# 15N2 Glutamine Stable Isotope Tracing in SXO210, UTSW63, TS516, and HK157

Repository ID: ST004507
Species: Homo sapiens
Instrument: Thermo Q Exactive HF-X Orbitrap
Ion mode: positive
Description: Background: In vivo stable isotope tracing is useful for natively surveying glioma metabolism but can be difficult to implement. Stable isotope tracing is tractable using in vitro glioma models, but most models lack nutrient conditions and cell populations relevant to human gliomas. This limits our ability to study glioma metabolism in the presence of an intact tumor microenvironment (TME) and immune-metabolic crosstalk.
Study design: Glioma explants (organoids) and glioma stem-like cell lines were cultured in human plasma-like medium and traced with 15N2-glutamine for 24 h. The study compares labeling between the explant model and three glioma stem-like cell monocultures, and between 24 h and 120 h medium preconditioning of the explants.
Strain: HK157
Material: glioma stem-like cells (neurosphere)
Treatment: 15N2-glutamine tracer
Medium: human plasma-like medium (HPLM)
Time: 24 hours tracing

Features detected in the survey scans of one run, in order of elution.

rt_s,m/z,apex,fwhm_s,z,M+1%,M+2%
478,474.115,2.9e4,7,-,-,-
478,473.118,2.5e4,6,-,-,-
480,208.972,1.3e5,7,-,-,-
480,193.995,8.9e4,8,-,-,-
480,347.033,8.2e4,6,-,-,-
480,338.883,4.2e4,10,-,-,-
480,398.849,3.7e4,8,-,-,-
481,87.055,3.0e5,8,-,-,-
481,171.016,2.4e5,7,-,-,-
481,116.034,1.6e5,7,-,-,-
481,156.039,1.5e5,7,-,-,-
481,178.021,1.2e5,8,-,-,-
481,331.059,7.0e4,6,-,-,-
481,208.038,5.1e4,7,-,-,-
481,322.909,4.5e4,10,-,-,-
481,179.018,3.0e4,6,-,-,-
481,118.068,2.9e4,6,-,-,-
482,120.003,2.5e5,7,-,-,-
482,154.016,9.1e4,7,-,-,-
482,94.929,5.6e4,17,-,-,-
482,234.982,5.3e4,5,-,-,-
482,382.876,4.3e4,7,-,-,-
482,269.098,3.3e4,7,-,-,-
482,226.179,2.2e4,7,-,-,-
483,140.985,8.6e4,21,-,-,-
483,271.016,6.0e4,9,-,-,-
483,360.089,5.3e4,5,-,-,-
483,244.932,4.3e4,8,-,-,-
483,84.081,3.5e4,7,-,-,-
483,180.086,3.3e4,9,-,-,-
484,118.061,2.9e5,6,-,-,-
484,77.036,1.9e5,7,-,-,-
484,285.994,6.9e4,7,-,-,-
485,117.066,8.9e4,10,-,-,-
485,366.023,8.0e4,8,-,-,-
485,161.055,7.3e4,7,-,-,-
485,270.147,6.3e4,5,-,-,-
485,157.072,6.0e4,5,-,-,-
485,409.987,5.4e4,6,-,-,-
485,279.987,5.0e4,10,-,-,-
485,96.044,4.8e4,7,-,-,-
485,353.025,4.3e4,8,-,-,-
487,244.011,7.2e4,9,-,-,-
487,207.017,4.8e4,9,-,-,-
487,257.137,4.7e4,6,-,-,-
487,300.861,4.4e4,8,-,-,-
488,284.031,2.1e5,12,-,-,-
488,300.005,1.9e5,9,-,-,-
488,405.094,1.8e5,5,-,-,-
488,264.013,1.0e5,9,-,-,-
488,146.981,9.7e4,9,-,-,-
488,208.169,7.3e4,32,-,-,-
488,448.115,6.4e4,14,-,-,-
489,395.159,3.0e5,6,-,-,-
489,213.098,2.3e5,13,-,-,-
489,551.093,2.1e5,7,-,-,-
489,228.036,2.0e5,8,-,-,-
489,269.127,1.8e5,14,-,-,-
489,224.842,1.7e5,7,-,-,-
489,263.049,1.7e5,5,-,-,-
489,529.112,1.6e5,6,-,-,-
489,162.021,1.3e5,9,-,-,-
489,348.070,9.9e4,10,-,-,-
489,160.901,9.6e4,18,-,-,-
489,100.112,7.0e4,21,-,-,-
489,573.075,7.0e4,8,-,-,-
489,677.077,5.7e4,7,-,-,-
489,465.983,4.6e4,9,-,-,-
490,107.047,2.2e5,8,-,-,-
490,238.044,2.1e5,10,-,-,-
490,557.101,2.0e5,8,-,-,-
490,291.063,1.9e5,5,-,-,-
490,233.058,1.8e5,8,-,-,-
490,340.027,1.6e5,8,-,-,-
490,260.026,1.3e5,7,-,-,-
490,254.018,1.2e5,6,-,-,-
490,142.032,9.0e4,7,-,-,-
490,138.029,8.9e4,7,-,-,-
490,77.021,8.1e4,8,-,-,-
490,263.073,7.6e4,9,-,-,-
490,77.022,7.4e4,6,-,-,-
490,76.021,6.6e4,6,-,-,-
491,150.013,1.3e5,7,-,-,-
491,184.082,1.3e5,8,-,-,-
491,106.070,1.0e5,6,-,-,-
491,369.025,9.9e4,16,-,-,-
491,165.987,9.2e4,9,-,-,-
491,248.058,7.5e4,24,-,-,-
491,659.137,6.9e4,7,-,-,-
492,100.021,1.3e5,9,-,-,-
492,128.953,8.4e4,9,-,-,-
492,681.117,7.9e4,5,-,-,-
492,666.130,5.9e4,9,-,-,-
493,148.072,2.7e5,11,-,-,-
493,85.027,1.7e5,8,-,-,-
493,405.983,1.6e5,11,-,-,-
493,79.989,1.6e5,21,-,-,-
493,375.032,1.3e5,10,-,-,-
493,220.066,1.1e5,9,-,-,-
493,104.127,1.0e5,29,-,-,-
493,382.043,7.8e4,23,-,-,-
493,394.103,6.3e4,14,-,-,-
493,170.096,5.7e4,15,-,-,-
493,270.021,5.5e4,13,-,-,-
495,353.051,2.0e5,13,-,-,-
495,245.112,1.7e5,9,-,-,-
495,154.016,1.7e5,7,-,-,-
495,86.060,1.6e5,14,-,-,-
495,384.001,1.2e5,10,-,-,-
495,177.099,9.8e4,6,-,-,-
495,122.056,5.8e4,22,-,-,-
495,77.625,5.2e4,16,-,-,-
495,172.152,5.1e4,23,-,-,-
496,375.089,1.5e5,8,-,-,-
496,114.055,1.3e5,15,-,-,-
496,300.859,1.3e5,17,-,-,-
496,111.055,9.3e4,15,-,-,-
496,246.109,7.9e4,8,-,-,-
496,104.104,7.4e4,8,-,-,-
496,397.070,6.3e4,8,-,-,-
496,226.179,6.3e4,14,-,-,-
497,361.058,3.2e5,7,-,-,-
497,187.013,3.1e5,5,-,-,-
497,224.844,3.1e5,14,-,-,-
497,80.049,3.0e5,10,-,-,-
497,210.079,2.8e5,9,-,-,-
497,362.055,2.6e5,7,-,-,-
497,171.039,2.3e5,6,-,-,-
497,377.031,1.9e5,7,-,-,-
497,91.054,1.9e5,27,-,-,-
497,370.002,1.7e5,6,-,-,-
497,226.037,1.4e5,7,-,-,-
497,104.087,1.0e5,10,-,-,-
497,81.044,9.6e4,6,-,-,-
497,243.037,9.0e4,15,-,-,-
497,82.065,8.4e4,7,-,-,-
497,465.142,7.3e4,12,-,-,-
497,183.061,7.1e4,36,-,-,-
497,77.580,6.3e4,15,-,-,-
498,229.979,2.5e5,8,-,-,-
498,214.005,2.5e5,9,-,-,-
498,383.040,2.3e5,6,-,-,-
498,399.014,2.0e5,7,-,-,-
498,378.029,1.8e5,6,-,-,-
498,223.971,1.7e5,9,-,-,-
498,171.076,1.6e5,7,-,-,-
498,384.037,1.4e5,6,-,-,-
498,414.988,1.2e5,6,-,-,-
498,215.002,1.2e5,9,-,-,-
498,224.968,8.9e4,5,-,-,-
498,222.083,8.3e4,17,-,-,-
499,374.094,3.0e5,9,-,-,-
499,205.081,8.8e4,9,-,-,-
499,336.138,8.8e4,9,-,-,-
499,400.010,8.5e4,7,-,-,-
499,420.995,8.2e4,5,-,-,-
499,230.976,6.8e4,10,-,-,-
500,358.121,3.2e5,8,-,-,-
500,245.953,9.5e4,9,-,-,-
501,144.065,1.8e5,10,-,-,-
501,104.109,9.7e4,16,-,-,-
501,89.034,3.4e4,10,-,-,-
501,157.133,3.1e4,15,-,-,-
503,81.045,6.7e4,48,-,-,-
504,231.938,9.8e4,8,-,-,-
504,271.103,3.8e4,19,-,-,-
504,210.953,3.7e4,6,-,-,-
504,209.068,3.1e4,5,-,-,-
504,238.091,3.1e4,8,-,-,-
504,159.112,2.9e4,11,-,-,-
504,511.094,2.8e4,6,-,-,-
504,105.042,2.5e4,6,-,-,-
505,179.005,2.1e5,8,-,-,-
505,215.964,1.7e5,8,-,-,-
505,194.979,1.6e5,7,1,21,-
505,209.956,1.1e5,7,-,-,-
505,260.073,8.8e4,6,-,-,-
505,370.983,8.6e4,5,-,-,-
505,489.113,8.3e4,8,-,-,-
505,276.047,8.0e4,6,-,-,-
505,74.024,7.6e4,5,-,-,-
505,349.001,7.4e4,5,-,-,-
505,355.009,7.1e4,6,-,-,-
505,200.987,6.9e4,8,-,-,-
505,333.027,6.4e4,5,-,-,-
505,490.110,6.3e4,6,-,-,-
505,371.980,5.2e4,6,-,-,-
505,349.998,5.0e4,6,-,-,-
505,334.024,5.0e4,5,-,-,-
505,260.906,4.4e4,19,-,-,-
505,133.060,4.3e4,10,-,-,-
505,75.021,3.8e4,6,-,-,-
505,212.021,3.8e4,5,-,-,-
505,421.172,3.4e4,12,-,-,-
505,376.990,3.2e4,7,-,-,-
505,117.031,3.1e4,5,-,-,-
505,113.047,3.0e4,9,-,-,-
506,199.990,2.4e5,7,-,-,-
506,89.036,2.1e5,6,-,-,-
506,74.023,1.9e5,6,-,-,-
506,136.061,1.2e5,9,-,-,-
506,116.034,9.4e4,7,-,-,-
506,104.087,7.4e4,10,-,-,-
506,122.056,6.8e4,8,-,-,-
506,546.000,5.3e4,6,-,-,-
506,216.961,4.4e4,8,-,-,-
506,330.045,4.2e4,6,-,-,-
506,268.131,4.0e4,9,-,-,-
506,392.964,3.8e4,5,-,-,-
506,270.147,3.4e4,9,-,-,-
506,491.107,3.2e4,7,-,-,-
506,172.975,3.0e4,15,-,-,-
506,232.935,2.9e4,6,-,-,-
506,519.899,2.4e4,7,-,-,-
506,157.108,2.3e4,16,-,-,-
506,289.896,2.2e4,7,-,-,-
507,464.080,8.5e4,7,-,-,-
507,508.045,7.2e4,6,-,-,-
507,486.063,7.0e4,6,-,-,-
507,104.110,5.6e4,8,-,-,-
507,530.026,4.3e4,5,-,-,-
507,97.076,3.8e4,12,-,-,-
507,206.066,3.0e4,15,-,-,-
507,257.948,2.8e4,7,-,-,-
507,396.914,2.8e4,14,-,-,-
508,293.097,8.3e4,12,-,-,-
508,159.087,8.3e4,9,-,-,-
508,231.097,6.3e4,9,-,-,-
508,278.112,4.7e4,9,-,-,-
508,273.922,4.0e4,7,-,-,-
508,97.028,3.8e4,10,-,-,-
508,246.155,3.5e4,14,-,-,-
508,314.145,2.8e4,22,-,-,-
508,277.115,2.7e4,7,-,-,-
508,727.024,2.7e4,6,-,-,-
508,112.075,2.4e4,16,-,-,-
510,390.981,2.5e5,8,1,8,-
510,372.070,2.2e5,11,1,12,-
510,661.079,8.8e4,7,-,-,-
510,112.895,7.8e4,28,-,-,-
510,683.062,7.6e4,7,-,-,-
510,349.007,5.3e4,8,-,-,-
510,305.016,4.9e4,9,-,-,-
510,328.080,4.9e4,8,-,-,-
510,518.899,4.3e4,12,-,-,-
510,285.118,3.9e4,8,-,-,-
510,721.018,3.7e4,5,-,-,-
510,282.117,3.4e4,6,-,-,-
510,370.997,3.1e4,14,-,-,-
510,428.937,3.0e4,7,-,-,-
510,276.118,2.8e4,8,-,-,-
510,360.148,2.8e4,12,-,-,-
510,303.902,2.7e4,15,-,-,-
510,200.893,2.7e4,15,-,-,-
510,354.857,2.6e4,5,-,-,-
510,178.022,2.6e4,8,-,-,-
510,118.088,2.5e4,9,-,-,-
510,132.084,2.2e4,15,-,-,-
511,375.007,3.0e5,9,1,9,-
511,304.898,8.9e4,13,-,-,-
511,320.872,7.7e4,13,-,-,-
511,396.989,7.5e4,7,-,-,-
511,412.962,6.9e4,9,-,-,-
511,349.054,6.7e4,8,-,-,-
511,287.054,6.5e4,11,-,-,-
511,382.875,5.1e4,15,-,-,-
511,335.037,5.1e4,13,-,-,-
511,292.102,4.7e4,7,-,-,-
511,406.955,4.6e4,7,-,-,-
511,400.886,3.6e4,7,-,-,-
511,114.893,3.5e4,23,-,-,-
511,255.037,3.5e4,9,-,-,-
511,705.043,3.3e4,7,-,-,-
511,319.876,2.7e4,8,-,-,-
511,380.868,2.5e4,7,-,-,-
511,226.971,2.4e4,8,-,-,-
511,311.133,2.3e4,21,-,-,-
511,364.865,2.3e4,12,-,-,-
511,109.101,2.3e4,18,-,-,-
512,315.066,1.8e5,11,-,-,-
512,205.081,8.1e4,9,-,-,-
512,398.849,6.1e4,15,-,-,-
512,310.112,5.7e4,8,-,-,-
512,98.919,5.0e4,15,-,-,-
512,244.932,4.2e4,15,-,-,-
512,176.875,4.0e4,16,-,-,-
512,390.080,3.5e4,11,-,-,-
512,452.878,3.0e4,7,-,-,-
512,396.841,2.8e4,8,-,-,-
512,239.063,2.7e4,9,-,-,-
512,184.919,2.6e4,14,-,-,-
512,146.925,2.6e4,7,-,-,-
512,194.997,2.4e4,15,-,-,-
512,118.065,2.3e4,9,-,-,-
512,199.998,2.3e4,20,-,-,-
513,166.107,2.6e5,338,-,-,-
513,160.901,2.5e5,14,-,-,-
513,78.955,2.5e5,19,-,-,-
513,96.922,1.3e5,20,-,-,-
513,217.081,9.7e4,11,-,-,-
513,338.883,8.0e4,13,-,-,-
513,346.019,7.4e4,8,-,-,-
513,337.048,7.0e4,11,-,-,-
513,322.909,6.8e4,14,-,-,-
513,82.945,3.3e4,19,-,-,-
513,294.876,2.8e4,18,-,-,-
513,139.050,2.7e4,16,-,-,-
514,278.902,3.7e4,16,-,-,-
514,189.086,2.9e4,13,-,-,-
514,368.001,2.5e4,7,-,-,-
514,534.873,2.4e4,9,-,-,-
515,298.943,2.4e4,8,-,-,-
517,212.052,3.3e5,7,-,-,-
517,472.062,1.7e5,12,-,-,-
517,228.026,1.1e5,8,-,-,-
517,239.919,9.3e4,13,-,-,-
517,494.044,8.9e4,8,-,-,-
517,213.049,8.8e4,7,-,-,-
517,516.026,5.3e4,7,-,-,-
517,363.969,4.9e4,12,-,-,-
517,262.150,4.1e4,12,-,-,-
517,383.914,2.9e4,7,-,-,-
517,365.206,2.5e4,14,-,-,-
517,383.216,2.4e4,16,-,-,-
517,499.056,2.2e4,8,-,-,-
518,190.070,2.2e5,7,-,-,-
518,223.945,2.1e5,11,-,-,-
518,217.937,1.2e5,7,-,-,-
518,205.034,1.0e5,9,-,-,-
518,263.967,8.8e4,12,-,-,-
518,379.941,6.5e4,11,-,-,-
518,345.958,6.4e4,11,-,-,-
518,191.067,5.7e4,7,-,-,-
518,124.937,5.4e4,9,-,-,-
518,490.947,4.1e4,8,-,-,-
518,260.052,3.7e4,7,-,-,-
518,380.966,3.3e4,6,-,-,-
518,322.077,3.2e4,18,-,-,-
518,510.018,3.1e4,6,-,-,-
518,195.122,2.9e4,7,-,-,-
518,172.060,2.9e4,5,-,-,-
518,241.030,2.8e4,12,-,-,-
518,261.155,2.3e4,14,-,-,-
519,141.113,2.5e5,121,-,-,-
519,207.972,2.3e5,11,-,-,-
519,283.044,2.2e5,8,-,-,-
519,305.026,1.8e5,8,-,-,-
519,327.008,1.7e5,8,-,-,-
519,120.966,1.3e5,12,-,-,-
519,277.138,1.3e5,7,-,-,-
519,364.993,1.2e5,7,-,-,-
519,348.990,1.1e5,9,-,-,-
519,364.964,8.8e4,9,-,-,-
519,468.966,7.9e4,7,-,-,-
519,257.959,6.8e4,12,-,-,-
519,386.974,5.7e4,7,-,-,-
519,279.940,5.6e4,14,-,-,-
519,369.007,5.4e4,7,-,-,-
519,203.962,4.5e4,8,-,-,-
519,367.940,4.1e4,7,-,-,-
519,445.917,4.0e4,6,-,-,-
519,339.948,3.9e4,14,-,-,-
519,402.948,3.7e4,5,-,-,-
519,506.922,3.7e4,5,-,-,-
519,446.984,3.6e4,6,-,-,-
519,450.955,3.5e4,5,-,-,-
519,484.939,3.5e4,6,-,-,-
519,531.999,2.9e4,8,-,-,-
519,467.942,2.8e4,8,-,-,-
520,220.003,1.1e5,12,-,-,-
520,343.011,9.0e4,7,1,29,-
520,342.982,6.7e4,8,-,-,-
520,181.980,3.4e4,10,-,-,-
520,509.008,3.2e4,8,-,-,-
520,380.938,3.1e4,6,-,-,-
520,323.976,2.7e4,6,-,-,-
521,261.051,7.7e4,9,-,-,-
521,142.029,7.2e4,9,-,-,-
521,252.087,6.6e4,20,-,-,-
521,361.932,3.0e4,9,-,-,-
521,299.093,2.7e4,12,-,-,-
521,142.036,2.2e4,6,-,-,-
522,239.069,2.5e5,9,-,-,-
522,91.054,1.5e5,23,-,-,-
522,241.985,1.3e5,12,-,-,-
522,252.048,8.4e4,8,-,-,-
522,487.026,3.8e4,8,-,-,-
522,341.017,2.6e4,15,-,-,-
524,346.008,3.1e5,13,1,15,-
524,250.093,2.0e5,19,-,-,-
524,402.134,1.6e5,20,-,-,-
524,502.036,7.3e4,8,-,-,-
524,298.095,6.6e4,16,-,-,-
524,302.018,6.1e4,8,-,-,-
524,243.037,5.5e4,21,-,-,-
524,225.042,5.5e4,16,-,-,-
524,251.030,5.3e4,7,-,-,-
524,599.092,4.7e4,7,-,-,-
524,452.014,4.7e4,7,-,-,-
524,153.063,4.2e4,29,-,-,-
